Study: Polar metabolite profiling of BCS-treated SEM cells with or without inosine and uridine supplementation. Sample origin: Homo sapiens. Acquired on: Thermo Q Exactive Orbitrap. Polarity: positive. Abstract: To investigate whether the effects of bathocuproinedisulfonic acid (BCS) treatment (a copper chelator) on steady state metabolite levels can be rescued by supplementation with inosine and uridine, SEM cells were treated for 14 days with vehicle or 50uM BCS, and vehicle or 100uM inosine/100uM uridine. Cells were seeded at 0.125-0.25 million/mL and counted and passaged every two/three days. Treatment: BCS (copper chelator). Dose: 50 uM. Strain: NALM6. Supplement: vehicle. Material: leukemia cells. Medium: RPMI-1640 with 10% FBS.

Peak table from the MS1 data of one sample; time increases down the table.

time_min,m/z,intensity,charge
10.50,128.143,1.0e5,-
10.50,744.081,9.6e4,-
10.50,463.071,9.1e4,-
10.50,362.142,8.6e4,-
10.50,110.035,7.9e4,-
10.50,183.102,7.5e4,-
10.52,307.065,6.5e5,1
10.52,433.330,9.4e4,-
10.52,396.199,6.0e4,-
10.54,492.062,3.6e5,-
10.54,205.082,1.2e5,-
10.54,258.072,1.2e5,-
10.54,524.125,8.6e4,-
10.54,271.044,7.5e4,-
10.55,360.113,8.2e5,1
10.55,305.097,1.8e5,-
10.55,184.065,1.2e5,-
10.55,172.060,1.1e5,-
10.55,320.108,9.5e4,-
10.55,214.099,9.2e4,-
10.55,156.102,8.3e4,-
10.57,365.068,8.7e5,-
10.57,458.116,3.0e5,-
10.57,381.042,2.0e5,-
10.57,488.091,1.6e5,-
10.57,548.058,1.6e5,-
10.57,706.511,1.3e5,-
10.57,243.645,1.2e5,-
10.57,97.028,9.7e4,-
10.57,426.090,7.0e4,-
10.57,100.039,6.7e4,-
10.59,327.079,1.3e5,-
10.59,451.119,1.1e5,-
10.59,185.070,7.6e4,-
10.61,484.276,2.8e5,1
10.61,233.065,8.0e4,-
10.63,470.114,2.4e5,-
10.63,299.087,1.3e5,-
10.63,186.124,7.6e4,-
10.63,182.081,6.9e4,-
10.63,156.066,6.2e4,-
10.65,184.082,1.1e5,-
10.65,350.326,8.9e4,-
10.65,265.055,8.7e4,-
10.65,812.613,8.0e4,-
10.65,288.071,7.8e4,-
10.65,452.103,6.3e4,-
10.65,163.133,6.2e4,-
10.67,187.000,2.0e5,-
10.67,475.069,1.7e5,-
10.67,140.995,8.8e4,-
10.67,329.047,8.7e4,-
10.67,123.092,8.4e4,-
10.67,735.571,6.2e4,-
10.67,216.196,6.0e4,-
10.69,262.139,1.0e5,-
10.69,426.068,9.0e4,-
10.69,167.034,8.8e4,-
10.69,376.134,8.0e4,-
10.69,404.024,6.7e4,-
10.71,301.053,1.3e5,-
10.71,446.022,1.3e5,-
10.71,542.116,1.1e5,-
10.71,442.099,7.1e4,-
10.71,758.567,7.0e4,-
10.71,752.513,6.9e4,-
10.71,462.194,6.2e4,-
10.71,114.066,5.9e4,-
10.73,290.145,3.6e5,-
10.73,363.053,2.2e5,-
10.73,449.337,1.1e5,-
10.73,299.037,9.2e4,-
10.73,113.023,9.1e4,-
10.73,424.088,7.6e4,-
10.73,170.081,6.4e4,-
10.75,447.018,5.0e5,1
10.75,358.097,2.4e5,-
10.75,482.997,1.0e5,-
10.75,334.984,9.6e4,-
10.75,409.059,9.0e4,-
10.75,447.074,8.3e4,-
10.75,184.067,8.2e4,-
10.75,188.128,7.3e4,-
10.75,212.085,6.6e4,-
10.75,172.116,6.4e4,-
10.77,181.008,4.2e5,-
10.77,395.086,3.9e5,-
10.77,462.992,2.9e5,-
10.77,330.029,2.6e5,-
10.77,560.126,1.0e5,-
10.77,208.982,8.9e4,-
10.77,404.103,7.8e4,-
10.77,790.620,5.8e4,-
10.77,117.102,5.6e4,-
10.79,246.985,6.6e5,-
10.79,319.064,2.5e5,-
10.79,443.067,1.6e5,-
10.79,313.064,1.4e5,-
10.79,354.083,1.4e5,-
10.79,636.228,1.0e5,-
